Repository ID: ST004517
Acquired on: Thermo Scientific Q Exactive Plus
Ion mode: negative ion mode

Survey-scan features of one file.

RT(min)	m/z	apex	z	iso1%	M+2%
12.59	537.3257	4.2e5	1	36	-
12.59	511.0960	3.8e5	-	-	-
12.59	537.2162	3.2e5	1	28	18
12.59	551.3051	2.9e5	1	32	-
12.59	415.3179	2.7e5	1	24	-
12.59	570.0967	2.6e5	-	-	-
12.59	506.0844	2.5e5	-	-	-
12.59	476.3015	2.4e5	1	27	-
12.59	528.1054	1.7e5	-	-	-
12.59	550.1072	1.3e5	-	-	-
12.59	527.2605	1.3e5	-	-	-
12.59	407.3282	1.1e5	-	-	-
12.60	385.0930	8.1e5	1	21	-
12.60	455.2476	7.3e5	1	26	19
12.60	693.4219	5.1e5	1	45	-
12.60	513.2890	3.1e5	1	29	-
12.60	449.2912	2.3e5	1	23	-
12.62	506.3487	8.7e5	1	32	9
12.62	468.2367	5.6e5	1	23	-
12.62	389.2696	5.3e5	1	28	-
12.62	511.3277	3.5e5	1	35	14
12.62	287.2230	2.6e5	1	15	-
12.62	535.2004	1.4e5	-	-	-
12.62	479.3380	1.3e5	1	34	-
12.62	343.2126	1.2e5	-	-	-
12.62	420.2504	6.8e5	1	23	-
12.62	374.2447	1.3e5	-	-	-
12.64	481.1081	6.9e5	1	17	-
12.64	339.0877	1.4e5	-	-	-
12.65	679.4066	9.7e5	1	41	9
12.65	269.0823	3.4e5	-	-	-
12.66	425.1493	9.8e5	1	25	8
12.66	431.1843	6.7e5	1	21	-
12.66	464.1600	6.2e5	1	30	8
12.66	470.1953	2.6e5	-	-	-
12.66	361.1330	2.5e5	-	-	-
12.66	651.3758	2.2e5	1	36	-
12.66	442.1394	1.5e5	1	24	-
12.66	379.1438	1.3e5	-	-	-
12.67	383.0775	1.0e6	1	22	-
12.67	424.2473	8.4e5	1	21	-
12.67	562.3155	3.6e5	1	26	-
12.67	195.1392	3.4e5	-	-	-
12.68	643.4276	1.9e5	-	-	-
12.68	155.8743	1.6e5	-	-	-
12.69	425.1185	4.6e5	-	-	-
12.69	349.1660	1.9e5	-	-	-
12.69	487.3432	1.6e5	1	27	-
12.70	512.2997	7.0e5	1	23	-
12.70	571.1141	4.0e5	1	20	-
12.70	721.3654	1.8e5	1	36	-
12.70	482.2525	1.5e5	1	21	-
12.71	693.4221	7.6e5	1	40	11
12.71	593.2735	6.9e5	1	30	6
12.71	84.9907	3.2e5	-	-	-
12.71	129.9758	1.5e5	-	-	-
12.71	566.1245	1.4e5	-	-	-
12.71	647.3803	1.3e5	1	45	-
12.71	732.4331	1.2e5	-	-	-
12.71	280.1246	1.1e5	-	-	-
12.71	595.3494	1.0e5	-	-	-
12.72	507.1012	1.3e6	1	18	2
12.72	190.9286	1.1e6	1	3	-
12.72	481.1081	5.6e5	1	17	-
12.72	660.4177	3.5e5	1	35	-
12.72	287.2230	2.3e5	-	-	-
12.72	383.3281	2.0e5	-	-	-
12.72	575.1089	1.5e5	-	-	-
12.72	271.1918	1.5e5	-	-	-
12.72	461.1018	1.4e5	-	-	-
12.72	102.9488	1.3e5	-	-	-
12.72	570.0968	1.3e5	-	-	-
12.72	787.4200	1.1e5	1	34	-
12.73	449.1739	1.1e6	1	26	27
12.73	498.2136	8.8e5	1	29	6
12.73	146.9387	7.0e5	-	-	-
12.73	637.4322	4.1e5	1	37	-
12.73	511.0962	3.8e5	1	15	-
12.73	476.1928	3.7e5	1	26	-
12.73	311.2231	3.5e5	1	14	26
12.73	384.2758	2.8e5	1	24	-
12.73	550.1074	2.6e5	-	-	-
12.73	485.1030	2.6e5	-	-	-
12.73	88.1623	2.2e5	-	-	-
12.73	84.0077	2.1e5	-	-	-
12.73	497.1030	1.9e5	-	-	-
12.73	815.4435	1.8e5	1	43	-
12.73	423.2872	1.7e5	1	19	-
12.73	524.1140	1.6e5	-	-	-
12.73	401.2658	1.6e5	1	24	-
12.73	861.4753	1.3e5	1	51	-
12.73	528.0868	1.3e5	-	-	-
12.73	839.4923	1.3e5	1	39	-
12.73	785.1956	1.1e5	1	30	-
12.74	376.2342	8.0e5	1	20	-
12.74	381.2261	5.0e5	1	17	-
12.74	271.0615	4.0e5	1	14	-
12.74	420.2372	2.3e5	-	-	-
12.74	413.1634	1.6e5	-	-	-
12.74	285.2073	1.2e5	-	-	-
12.76	489.1307	8.6e5	1	18	-
12.76	549.2894	5.6e5	1	32	-
12.76	528.1417	3.1e5	1	23	-
12.76	293.1759	2.2e5	-	-	-
12.76	481.3538	2.0e5	1	29	-
12.76	506.1208	1.9e5	-	-	-
12.76	508.3281	1.4e5	-	-	-
12.76	345.0320	1.3e5	-	-	-
12.76	327.1815	1.2e5	-	-	-
12.77	101.9809	1.3e6	-	-	-
12.77	545.1207	6.7e5	1	18	7
12.77	124.0016	6.5e5	1	3	-
12.77	191.0076	2.9e5	1	7	-
12.77	168.9868	2.5e5	-	-	-
12.77	411.3342	2.4e5	-	-	-
12.77	224.0930	2.1e5	-	-	-
12.77	438.2626	1.5e5	-	-	-
12.77	630.3027	1.1e5	-	-	-
12.77	601.3257	1.0e5	-	-	-
12.78	146.9660	8.6e5	-	-	-
12.78	393.2496	1.8e5	-	-	-
12.78	829.2229	1.8e5	1	49	15
12.78	309.2074	1.2e5	1	20	-
12.79	407.3279	6.0e5	1	22	-
12.79	341.1030	3.2e5	1	21	-
12.79	215.1653	2.6e5	-	-	-
12.79	635.1260	2.6e5	1	23	-
12.79	763.1502	1.7e5	1	40	-
12.81	467.3378	1.3e5	-	-	-
12.83	266.1037	1.9e5	-	-	-
12.83	487.3434	1.4e5	1	33	-
12.83	525.1143	1.3e5	-	-	-
12.83	637.3960	1.1e5	1	45	-
12.84	528.1417	7.1e5	1	22	-
12.84	540.2642	5.8e5	1	31	5
12.84	506.1209	4.2e5	1	21	-
12.84	639.4117	2.4e5	1	33	-
12.84	345.2108	1.1e5	-	-	-
12.84	853.2099	1.0e5	-	-	-
12.85	435.2754	1.1e6	1	27	-
12.85	571.1138	6.0e5	1	20	-
12.85	575.1087	2.8e5	1	17	-
12.85	549.1158	2.3e5	-	-	-
12.85	389.2698	2.0e5	1	31	-
12.85	497.2947	1.3e5	1	30	-
12.85	588.1266	1.1e5	-	-	-
12.85	457.2578	1.1e5	1	32	-
12.85	614.1195	1.1e5	-	-	-
12.86	482.2527	1.3e6	1	22	4
12.86	459.2028	4.7e5	1	27	-
12.86	609.1332	3.2e5	-	-	-
12.86	463.3068	2.5e5	1	26	-
12.86	300.1243	1.3e5	1	22	-
12.87	591.3541	2.2e5	1	35	-
12.87	494.2530	1.4e5	1	24	-
12.89	438.2626	1.0e6	1	21	4
12.89	553.1432	7.4e5	1	20	-
12.89	592.1538	3.1e5	1	21	-
12.89	570.1332	2.0e5	-	-	-
12.89	875.2549	1.8e5	1	52	-
12.89	326.9034	1.3e5	-	-	-
12.89	759.4546	1.3e5	1	42	-
12.89	697.1776	1.3e5	1	35	-
12.89	538.3149	1.0e5	1	31	-
12.89	723.3809	1.8e5	1	38	-
12.89	463.1117	1.5e5	1	26	-
12.90	496.2740	1.0e6	1	27	3
12.90	449.3272	7.1e5	1	29	4
12.90	495.3329	6.7e5	1	32	-
12.90	467.3378	1.4e5	1	28	-
12.91	507.1014	1.1e5	1	22	-
12.91	645.3643	1.0e5	-	-	-
12.92	146.9387	5.5e5	-	-	-
12.92	505.1143	3.4e5	-	-	-
12.92	398.2661	1.5e5	-	-	-
12.92	151.9966	1.2e5	-	-	-
12.93	563.1196	5.6e5	1	30	7
12.93	639.4114	1.0e5	-	-	-
12.94	635.1260	3.9e5	1	23	-
12.94	545.1212	1.6e5	-	-	-
12.94	192.9290	1.4e5	-	-	-
12.94	732.3968	1.3e5	1	34	-
12.95	592.1539	7.7e5	1	23	-
12.95	570.1332	5.0e5	1	15	-
12.95	185.9497	2.4e5	-	-	-
12.95	258.9160	1.8e5	-	-	-
12.95	621.1299	1.5e5	-	-	-
12.96	383.3280	6.2e5	1	25	-
12.96	613.1280	1.4e5	-	-	-
12.97	309.2073	7.1e5	-	-	-
12.97	639.1206	2.7e5	-	-	-
12.99	537.3260	1.2e6	1	49	-
12.99	999.4773	6.6e5	1	42	-
12.99	910.6700	5.8e5	1	45	-
12.99	623.3795	4.3e5	-	-	-
12.99	830.5792	4.0e5	-	-	-
12.99	673.1450	3.3e5	-	-	-
12.99	187.9418	3.1e5	-	-	-
12.99	577.2680	1.8e5	-	-	-
12.99	285.2071	1.7e5	-	-	-
12.99	323.2228	1.3e5	-	-	-
13.00	231.9317	1.2e6	-	-	-
13.00	427.2621	1.2e6	1	27	27
13.00	595.2888	4.8e5	1	24	-
13.00	491.2100	4.6e5	1	36	-
13.00	87.2881	4.2e5	-	-	-
13.00	578.2181	4.0e5	1	37	-
13.00	109.3239	3.9e5	-	-	-
13.00	699.1375	3.8e5	1	28	-
13.00	89.5090	3.3e5	-	-	-
13.00	571.1142	3.2e5	1	20	-
13.00	409.2960	3.2e5	1	36	-
13.00	523.3647	2.7e5	1	34	-
13.00	84.0077	2.6e5	-	-	-
13.00	528.1421	2.5e5	-	-	-
13.00	117.9286	2.5e5	-	-	-
13.00	437.5909	2.3e5	-	-	-
13.00	89.6204	2.0e5	-	-	-
13.00	87.1760	2.0e5	-	-	-
13.00	325.1843	1.9e5	-	-	-
13.00	451.3065	1.7e5	-	-	-
13.00	521.3487	1.7e5	1	35	-
13.00	87.0640	1.6e5	-	-	-
13.00	614.3718	1.6e5	1	38	-
13.00	714.5068	1.4e5	1	49	-
13.00	453.3224	1.4e5	-	-	-
13.00	927.6570	1.2e5	-	-	-
13.00	507.3095	1.2e5	-	-	-
13.00	475.3064	1.1e5	-	-	-
13.00	89.5075	1.1e5	-	-	-
13.00	109.5749	1.1e5	-	-	-
13.02	84.0090	9.0e5	-	-	-
13.02	497.2942	5.1e5	-	-	-
13.02	557.2739	3.9e5	-	-	-
13.02	554.2797	3.8e5	1	37	-
13.02	477.3220	3.5e5	1	24	-
13.02	797.4551	3.3e5	-	-	-
13.02	609.1324	3.2e5	1	22	-
13.02	883.5532	2.9e5	1	46	42
13.02	97.4390	2.9e5	-	-	-
13.02	483.2730	2.5e5	1	18	-
13.02	723.3818	2.5e5	-	-	-
13.02	718.4590	1.7e5	1	29	-
13.02	645.3248	1.3e5	-	-	-
13.02	232.9317	1.3e5	-	-	-
13.02	497.3481	1.3e5	-	-	-
13.02	114.9340	1.2e5	-	-	-
13.02	436.9983	1.1e5	-	-	-
13.02	924.5603	1.1e5	-	-	-
13.03	827.6642	1.2e6	1	59	-
13.03	656.1662	1.0e6	1	23	-
13.03	537.2158	5.7e5	1	32	27
13.03	634.1457	4.9e5	1	15	-
13.03	498.3432	4.8e5	-	-	-
13.03	520.3642	3.0e5	-	-	-
13.03	701.4695	1.6e5	-	-	-
13.03	425.2910	1.6e5	-	-	-
13.03	575.1084	1.6e5	-	-	-
13.03	607.1257	1.1e5	-	-	-
13.04	498.2832	3.4e5	-	-	-
13.04	132.8678	2.9e5	-	-	-
13.04	134.8650	1.9e5	-	-	-
13.04	703.1327	1.3e5	-	-	-
13.04	449.2435	1.1e5	-	-	-
13.06	455.2415	6.9e5	1	24	-
13.06	868.6209	6.9e5	1	51	-
13.06	544.2661	3.4e5	-	-	-
13.06	415.2703	2.8e5	1	24	-
13.06	737.1576	2.8e5	1	30	-
13.06	527.2602	2.7e5	-	-	-
13.06	583.2768	1.2e5	-	-	-
13.06	551.1271	1.1e5	-	-	-
13.06	605.2029	1.1e5	-	-	-
13.06	953.5997	1.1e5	-	-	-
13.07	520.2680	3.1e5	1	22	-
13.07	763.1732	2.8e5	-	-	-
13.07	635.1257	2.4e5	1	26	-
13.07	371.2552	1.4e5	-	-	-
13.07	361.1997	1.3e5	-	-	-
13.07	663.4115	1.2e5	-	-	-
13.08	632.3179	6.9e5	1	33	7
13.08	603.3414	6.5e5	1	33	-
13.08	910.6703	5.4e5	1	58	18
13.08	229.1445	2.6e5	-	-	-
13.08	581.3212	1.8e5	1	33	-
13.08	400.2705	1.8e5	-	-	-
13.08	504.3085	1.7e5	1	31	-
13.08	995.6475	1.5e5	-	-	-
13.08	409.3435	1.3e5	-	-	-
13.08	554.3021	1.0e5	-	-	-
13.10	681.1676	1.1e6	1	23	4
13.10	389.2694	8.2e5	1	28	-
13.10	313.0786	6.7e5	-	-	-
13.10	595.3853	5.7e5	1	37	9
13.10	720.1788	4.5e5	1	24	-
13.10	457.2574	4.2e5	1	26	-
13.10	474.2861	3.3e5	1	28	-
13.10	559.3124	2.4e5	-	-	-
13.10	933.2423	2.1e5	1	52	-
13.10	781.5849	2.0e5	-	-	-
13.10	314.0777	1.3e5	-	-	-
13.10	477.2473	1.3e5	-	-	-
13.10	639.1207	1.1e5	-	-	-
13.10	91.0219	1.1e5	-	-	-
13.11	787.4197	3.6e5	1	37	-
13.11	801.1936	1.5e5	-	-	-
13.11	827.1876	1.2e5	-	-	-
13.11	553.4115	1.1e5	-	-	-
13.12	572.1313	9.0e5	1	20	-
13.12	550.1109	5.0e5	-	-	-
13.13	190.9286	8.0e5	-	-	-
13.13	146.9387	4.3e5	-	-	-
13.13	699.1375	1.7e5	1	23	-
13.13	699.3789	1.3e5	1	32	-
13.15	603.2980	1.8e5	1	32	-
13.15	443.3492	1.7e5	-	-	-
13.15	977.2530	1.4e5	-	-	-
13.16	415.2817	7.9e5	1	23	5
13.16	656.1665	6.1e5	1	23	-
13.16	634.1458	3.1e5	1	20	-
13.16	575.1200	2.9e5	1	30	-
13.16	577.3747	2.7e5	1	36	-
13.16	505.2575	2.2e5	1	26	-
13.16	496.2682	2.1e5	1	23	-
13.18	520.2663	2.6e5	1	21	-
13.18	509.2974	1.7e5	-	-	-
13.19	614.1231	6.0e5	-	-	-
13.19	559.3123	3.2e5	1	32	-
13.19	665.1200	1.4e5	-	-	-
13.19	763.1720	1.4e5	1	23	-
13.19	277.1448	1.4e5	-	-	-
13.19	333.1357	1.3e5	1	14	-
13.21	447.3119	3.2e5	1	29	-
13.21	608.3187	2.8e5	-	-	-
13.21	579.3418	2.4e5	-	-	-
13.21	520.3643	2.2e5	1	32	-
13.21	185.9497	2.1e5	-	-	-
13.22	499.3102	1.1e6	1	30	5
13.22	681.1680	7.6e5	1	25	4
13.22	464.1599	3.5e5	1	33	-
13.22	425.1492	2.4e5	1	29	-
13.22	361.1331	1.7e5	-	-	-
13.22	407.1386	1.3e5	-	-	-
13.22	379.1438	1.0e5	-	-	-
13.23	720.1789	4.1e5	1	24	-
13.23	698.1583	2.4e5	1	24	-
13.23	449.3276	1.7e5	1	33	-
13.23	495.3332	1.6e5	1	31	-
13.23	311.2231	1.4e5	-	-	-
13.23	291.1969	1.0e5	-	-	-
13.25	297.1531	1.0e6	1	17	5
13.25	700.1564	9.3e5	1	26	3
13.25	124.0016	8.9e5	1	3	-
13.25	101.9809	7.8e5	-	-	-
13.25	699.3812	7.5e5	1	37	9
13.25	295.2280	7.2e5	1	16	-
13.25	191.0076	4.4e5	1	6	-
13.25	678.1356	4.3e5	-	-	-
13.25	479.3380	2.0e5	1	33	-
13.25	527.3051	1.5e5	1	37	-
13.25	248.9608	1.5e5	-	-	-
13.25	258.9160	1.5e5	-	-	-
13.25	270.2078	1.3e5	1	17	-
13.25	573.3801	1.2e5	-	-	-
13.26	168.9868	1.8e5	-	-	-
13.26	192.9289	1.4e5	-	-	-
13.26	129.9758	1.4e5	-	-	-
13.26	287.9716	1.3e5	-	-	-
13.26	326.9034	1.3e5	-	-	-
13.27	173.9263	1.4e5	-	-	-
13.27	550.1110	1.3e5	-	-	-
13.27	465.3224	1.2e5	-	-	-
13.29	745.1805	4.8e5	-	-	-
13.29	647.3803	3.1e5	1	37	-
13.29	784.2141	2.1e5	1	30	-
13.29	538.1791	1.2e5	1	51	-
13.29	762.1924	1.2e5	-	-	-
13.29	510.2895	6.4e5	1	30	4
13.29	905.6165	6.1e5	1	46	-
13.29	559.2767	4.6e5	1	25	-
13.29	537.2948	2.9e5	-	-	-
13.29	588.2533	2.8e5	1	27	-
13.29	552.2033	2.5e5	1	30	-
13.29	759.5334	2.1e5	1	41	11
13.29	255.2330	1.6e5	-	-	-
13.29	537.2571	1.4e5	-	-	-
13.29	533.1452	1.2e5	-	-	-
13.29	627.2641	1.0e5	-	-	-
13.31	725.1577	1.3e6	1	26	-
13.31	764.1908	6.2e5	1	30	-
13.31	742.1478	2.7e5	-	-	-
13.32	533.1207	1.3e6	1	20	3
13.32	271.2280	9.9e5	1	15	-
13.32	572.1314	3.2e5	1	15	-
13.32	809.2161	3.2e5	-	-	-
13.32	947.6470	2.9e5	1	40	13
13.32	746.1838	1.2e5	-	-	-
13.33	579.3416	1.2e6	1	27	7
13.33	1035.7035	8.4e5	1	53	17
13.33	480.3082	2.5e5	1	28	-
